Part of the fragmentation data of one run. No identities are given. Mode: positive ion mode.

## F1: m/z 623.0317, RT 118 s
204.974/0.05
269.935/0.06
287.945/0.05
289.942/0.07
290.924/0.05
309.946/0.04
331.953/0.11
351.959/0.11
393.972/0.22
413.974/0.08
415.975/0.07
455.991/0.15
457.987/0.10
475.992/0.24
477.990/0.31
540.005/0.95
541.013/0.08
558.016/0.35
623.032/1.00

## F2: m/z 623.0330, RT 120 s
125.991/0.04
269.937/0.04
289.949/0.04
291.939/0.04
331.952/0.07
351.960/0.07
353.958/0.05
393.972/0.18
413.976/0.06
415.970/0.10
416.952/0.04
455.988/0.16
457.982/0.07
475.999/0.18
477.990/0.25
540.007/0.86
541.012/0.07
558.016/0.30
623.033/1.00

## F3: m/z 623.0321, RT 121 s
269.936/0.04
289.947/0.08
329.953/0.04
331.954/0.11
351.963/0.08
393.971/0.18
413.975/0.14
415.970/0.09
455.988/0.18
457.983/0.10
475.996/0.18
477.988/0.33
540.008/0.79
541.010/0.09
558.015/0.26
559.022/0.05
623.032/1.00

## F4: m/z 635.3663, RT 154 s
166.164/0.05
184.171/0.26
202.104/0.05
216.123/0.36
245.153/0.06
293.129/0.04
295.113/0.05
298.201/0.19
385.272/0.12
459.268/0.06
499.291/0.05
599.390/1.00
600.398/0.21
601.396/0.11

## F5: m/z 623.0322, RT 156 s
269.940/0.05
274.929/0.05
287.947/0.06
289.938/0.06
290.927/0.05
291.941/0.05
329.959/0.05
331.952/0.13
349.964/0.05
351.959/0.07
373.953/0.05
393.973/0.20
413.982/0.13
415.971/0.12
455.987/0.18
457.978/0.05
475.994/0.26
477.988/0.26
494.011/0.04
540.005/0.91
541.013/0.05
558.019/0.28
559.009/0.04
623.032/1.00

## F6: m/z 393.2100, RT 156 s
101.058/0.04
102.092/0.05
123.080/0.04
137.059/0.05
149.021/0.20
195.100/0.04
202.180/0.05
219.044/0.04
311.072/0.05
393.210/1.00

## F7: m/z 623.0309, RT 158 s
125.991/0.05
269.937/0.05
309.955/0.07
331.954/0.11
351.957/0.05
391.978/0.06
393.970/0.14
413.975/0.14
415.975/0.13
455.988/0.14
475.995/0.21
477.989/0.30
478.987/0.06
540.007/1.00
541.012/0.15
558.017/0.27
623.032/0.99

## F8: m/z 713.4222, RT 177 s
123.116/0.11
159.065/0.08
166.155/0.05
216.124/1.00
217.127/0.14
242.139/0.06
285.180/0.08
298.202/0.38
299.201/0.07
499.303/0.28
500.305/0.09
713.427/0.57

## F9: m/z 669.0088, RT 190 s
169.977/0.05
171.974/0.05
274.998/0.08
276.996/0.05
345.001/1.00
346.005/0.14
346.999/0.53
348.000/0.05
348.997/0.05
364.990/0.08
421.112/0.09
667.185/0.06

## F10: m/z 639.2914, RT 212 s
120.043/0.10
146.023/0.44
177.066/1.00
178.068/0.11
204.101/0.35
205.104/0.06
210.091/0.04
235.170/0.05
236.070/0.12
238.086/0.06
263.162/0.04
264.065/0.07
267.115/0.05
281.176/0.06
291.160/0.04
295.108/0.75
296.111/0.15
315.088/0.05
327.181/0.05
345.186/0.04
367.173/0.05

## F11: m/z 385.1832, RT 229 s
107.049/0.61
121.062/0.12
123.042/0.24
123.080/0.13
127.989/0.11
137.059/0.17
147.078/0.10
161.060/0.34
174.063/0.17
181.085/0.12
183.064/0.17
189.054/0.29
205.086/0.11
207.081/0.13
219.081/0.09
223.072/0.46
233.046/1.00
234.065/0.16
235.074/0.49
236.081/0.26
237.089/0.12
250.062/0.17
251.071/0.39
252.079/0.43
255.121/0.20
263.071/0.57
265.070/0.22
267.102/0.19
268.981/0.10
279.065/0.19
280.078/0.11
292.299/0.13
293.083/0.21
311.092/0.81
325.972/0.12
327.970/0.10

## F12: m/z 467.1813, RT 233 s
123.041/0.09
145.064/0.11
147.080/0.07
158.072/0.07
159.080/0.12
161.096/0.05
163.075/0.06
173.093/0.07
175.075/0.16
189.093/0.11
199.076/0.18
203.064/0.07
205.084/0.07
209.078/0.05
231.065/0.17
233.082/1.00
234.085/0.14
245.078/0.05
251.090/0.41
252.096/0.07
257.121/0.05
271.096/0.12
285.110/0.09
287.129/0.27
288.134/0.06
299.130/0.07
353.175/0.09
363.159/0.05
373.146/0.05
385.143/0.06
391.153/0.08
392.161/0.07
403.155/0.20
404.158/0.06
421.166/0.16
422.166/0.05

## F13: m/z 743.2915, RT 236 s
101.057/0.06
123.039/0.06
123.080/0.08
137.058/0.06
165.053/0.04
181.084/0.05
197.075/0.05
207.103/0.06
223.099/0.05
231.137/0.06
239.108/0.06
241.125/0.14
242.125/0.07
251.126/0.05
253.102/0.05
257.117/1.00
258.121/0.17
267.107/0.08
271.208/0.04
285.113/0.59
286.115/0.07
303.123/0.31
304.125/0.11
309.171/0.05
349.127/0.09
357.133/0.09
363.142/0.30
364.148/0.06
365.151/0.07
365.195/0.13
367.166/0.09
369.182/0.05
385.186/0.09
403.138/0.06
411.203/0.05
425.211/0.05

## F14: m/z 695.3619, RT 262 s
209.191/0.04
237.185/0.05
255.196/0.14
265.180/0.08
283.191/0.14
311.186/0.05
349.162/0.04
351.178/0.06
369.189/1.00
370.192/0.19

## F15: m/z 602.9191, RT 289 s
84.081/0.09
97.066/0.06
111.080/0.14
123.042/0.05
126.090/0.06
137.058/0.05
142.135/0.05
160.144/0.05
194.154/1.00
195.101/0.05
195.158/0.20
215.137/0.04
222.149/0.81
223.152/0.15
237.109/0.04
245.196/0.07
255.115/0.05
311.150/0.04
312.228/0.16
328.225/0.07
329.225/0.04
330.249/0.05
397.283/0.05
435.285/0.06
443.336/0.09
526.359/0.06
546.354/0.16
547.355/0.05
556.419/0.48
557.421/0.14
564.366/0.09
565.368/0.05

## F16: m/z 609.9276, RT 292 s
111.080/0.14
123.041/0.08
137.057/0.11
181.083/0.14
194.153/1.00
195.160/0.11
197.080/0.07
215.143/0.07
221.112/0.10
222.149/1.00
223.094/0.14
223.151/0.17
251.125/0.07
253.104/0.08
259.213/0.13
265.104/0.07
267.123/0.11
293.135/0.08
295.114/0.08
295.150/0.08
311.149/0.06
312.227/0.17
337.160/0.06
339.139/0.08
341.156/0.09
397.283/0.06
435.284/0.06
439.214/0.08
457.351/0.11
525.377/0.08
546.353/0.17
564.374/0.08
570.434/0.69
571.439/0.17
601.428/0.08
607.304/0.08

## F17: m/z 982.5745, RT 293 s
123.079/0.04
211.143/0.04
270.144/0.11
296.198/0.17
297.200/0.05
319.177/0.05
355.198/0.61
356.200/0.12
409.280/0.06
440.251/0.43
441.251/0.06
447.227/0.09
454.266/0.19
537.344/0.10
552.313/0.04
568.311/0.09
653.362/0.43
654.366/0.12
665.401/0.10
666.409/0.05
667.378/0.06
694.456/0.05
738.413/0.40
739.428/0.17
823.467/0.58
824.462/0.27
825.464/0.06
841.487/0.09
842.487/0.09
855.507/1.00
856.511/0.53
857.514/0.20
863.477/0.17
864.486/0.08
910.506/0.10
911.500/0.06

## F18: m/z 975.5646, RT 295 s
123.042/0.10
123.080/0.14
137.057/0.11
195.099/0.19
197.079/0.12
199.142/0.10
223.094/0.11
237.109/0.12
255.120/0.10
270.146/0.12
282.180/0.19
286.143/0.11
296.195/0.14
355.197/0.36
371.198/0.13
385.212/0.11
440.251/0.59
441.249/0.22
454.270/0.23
470.264/0.18
627.146/0.09
651.382/0.17
653.364/0.43
654.370/0.17
683.375/0.16
738.411/0.30
739.425/0.15
768.423/0.12
816.492/0.35
823.467/0.44
824.468/0.20
825.457/0.11
841.492/1.00
842.496/0.41
853.471/0.11
910.482/0.09

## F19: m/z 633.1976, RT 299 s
106.041/0.08
115.989/0.09
136.039/1.00
137.043/0.09
165.065/0.05
275.000/0.23
276.996/0.13
286.998/0.27
288.996/0.15
305.009/0.55
306.012/0.08
307.007/0.35
631.273/0.06

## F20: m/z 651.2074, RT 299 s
106.041/0.08
115.990/0.05
132.056/0.04
136.039/0.43
165.065/0.18
199.106/0.05
209.189/0.10
237.186/0.06
241.007/0.14
243.001/0.09
255.196/0.15
265.180/0.08
270.144/0.06
274.998/1.00
276.002/0.13
276.995/0.67
277.998/0.05
278.995/0.06
287.000/0.26
288.996/0.18
305.009/0.55
306.012/0.08
307.007/0.42
355.200/0.07

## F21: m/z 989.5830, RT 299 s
123.041/0.09
123.081/0.08
181.085/0.08
195.100/0.08
270.144/0.22
296.197/0.18
297.196/0.09
355.196/0.78
356.199/0.18
371.224/0.08
441.240/0.08
447.241/0.09
454.265/1.00
455.270/0.30
456.279/0.10
537.341/0.12
538.342/0.08
582.328/0.12
665.399/0.10
667.377/0.52
668.381/0.13
752.432/0.51
753.434/0.30
754.427/0.10
837.485/0.60
838.487/0.17
839.465/0.09
841.496/0.20
842.502/0.12
855.506/0.81
856.507/0.49
857.511/0.16
863.472/0.34
864.469/0.20
924.509/0.11
987.522/0.11

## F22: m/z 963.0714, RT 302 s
270.145/0.11
296.196/0.15
355.198/0.40
356.199/0.06
408.224/0.09
409.280/0.09
440.250/0.39
441.255/0.11
454.267/0.11
455.272/0.06
537.340/0.09
568.309/0.06
653.363/0.35
654.367/0.10
665.401/0.05
667.377/0.06
738.415/0.30
739.417/0.13
816.498/1.00
817.501/0.48
818.503/0.12
823.467/0.39
824.472/0.16
825.467/0.06
910.501/0.07

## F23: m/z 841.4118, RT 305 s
97.065/0.05
123.043/0.08
137.055/0.05
145.049/0.06
181.082/0.08
195.097/0.06
197.078/0.05
203.178/0.04
219.113/1.00
220.117/0.09
223.094/0.05
239.124/0.04
260.131/0.04
413.178/0.04
439.225/0.12
440.231/0.04
841.422/0.11

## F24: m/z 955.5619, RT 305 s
270.145/0.17
282.182/0.19
283.184/0.06
305.010/0.12
355.198/0.41
356.205/0.08
371.226/0.06
390.211/0.04
391.199/0.05
395.265/0.11
408.228/0.09
440.250/0.58
441.252/0.11
454.267/0.11
456.280/0.07
523.327/0.16
524.328/0.04
568.314/0.06
651.383/0.09
652.395/0.06
653.362/0.40
654.369/0.14
738.417/0.34
739.418/0.18
740.420/0.05
802.483/1.00
803.485/0.50
804.483/0.13
823.468/0.38
824.469/0.18
825.479/0.08
910.501/0.07
911.507/0.04

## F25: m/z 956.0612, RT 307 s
123.078/0.10
197.079/0.08
270.142/0.19
296.194/0.24
355.198/0.37
390.210/0.07
395.265/0.07
408.222/0.13
409.278/0.12
440.250/0.49
441.255/0.24
454.270/0.19
507.223/0.07
537.339/0.14
568.310/0.17
653.363/0.57
654.370/0.21
665.396/0.09
667.385/0.08
678.454/0.06
738.412/0.46
739.426/0.26
740.427/0.08
789.439/0.08
802.482/0.26
803.482/0.12
804.488/0.06
816.499/1.00
817.505/0.54
818.507/0.21
823.464/0.53
824.476/0.27
894.512/0.10
895.503/0.08
953.492/0.07
954.483/0.06

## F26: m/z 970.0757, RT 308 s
270.146/0.12
296.197/0.14
355.198/0.48
356.201/0.08
408.223/0.08
409.282/0.06
454.266/0.61
455.268/0.15
456.280/0.07
537.338/0.09
581.364/0.04
582.326/0.07
665.398/0.08
666.410/0.04
667.380/0.31
668.380/0.14
669.391/0.07
752.430/0.31
753.433/0.12
816.498/1.00
817.503/0.48
818.502/0.12
837.484/0.43
838.485/0.19
839.483/0.06
924.513/0.09

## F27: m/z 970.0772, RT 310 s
270.144/0.28
296.196/0.24
297.200/0.06
355.198/0.75
356.201/0.13
371.231/0.08
390.217/0.05
391.200/0.05
408.221/0.08
409.286/0.07
440.253/0.07
454.267/1.00
455.269/0.21
456.276/0.08
537.340/0.08
581.362/0.04
582.327/0.07
653.366/0.04
665.396/0.08
667.378/0.43
668.386/0.10
669.378/0.05
738.417/0.09
752.429/0.41
753.439/0.12
802.488/0.06
816.501/0.92
817.502/0.42
818.504/0.11
824.459/0.25
825.456/0.22
826.456/0.07
837.484/0.46
838.487/0.23
839.489/0.09
924.510/0.07

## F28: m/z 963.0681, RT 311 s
270.144/0.15
282.182/0.20
355.198/0.44
356.201/0.08
395.266/0.10
408.224/0.08
454.266/0.65
455.270/0.19
456.277/0.08
523.327/0.10
582.328/0.05
651.380/0.09
652.394/0.06
667.377/0.30
668.380/0.07
669.388/0.07
752.431/0.30
753.434/0.14
802.482/1.00
803.486/0.47
804.488/0.12
837.483/0.40
838.489/0.16
924.519/0.06

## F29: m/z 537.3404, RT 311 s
97.065/0.35
99.042/0.09
107.083/0.11
109.099/0.09
123.041/0.23
123.082/0.22
153.022/0.08
165.051/0.07
177.089/0.09
195.099/0.10
209.079/0.09
233.076/0.08
237.107/0.14
245.112/0.10
251.089/0.09
251.123/0.14
253.104/0.08
253.145/0.12
255.060/0.08
267.123/0.12
273.075/0.25
285.110/0.08
287.127/0.08
293.133/0.09
295.115/0.09
295.152/0.10
307.189/0.09
323.153/0.09
362.154/0.12
473.198/0.11
474.282/0.08
475.288/0.16
534.302/0.11
535.200/0.08
535.304/0.09
537.340/1.00

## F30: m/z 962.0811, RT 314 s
123.042/0.12
137.057/0.12
270.141/0.20
296.199/0.24
300.189/0.10
355.198/0.79
356.199/0.25
390.223/0.14
408.229/0.12
409.282/0.15
441.239/0.14
445.244/0.18
451.229/0.10
454.264/1.00
455.271/0.26
456.273/0.11
537.333/0.19
557.292/0.10
665.394/0.16
667.380/0.42
668.377/0.16
752.430/0.47
753.430/0.33
754.429/0.09
803.458/0.15
816.496/0.99
817.494/0.31
818.505/0.17
824.460/0.34
825.460/0.20
826.447/0.12
837.487/0.41
838.480/0.23
839.480/0.09
908.514/0.11
959.502/0.10

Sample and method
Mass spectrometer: impact HD
Preparation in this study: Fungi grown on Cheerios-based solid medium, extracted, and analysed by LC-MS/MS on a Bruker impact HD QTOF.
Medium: Cheerios-based medium
Material: fungal culture extract
Run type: medium control
Project: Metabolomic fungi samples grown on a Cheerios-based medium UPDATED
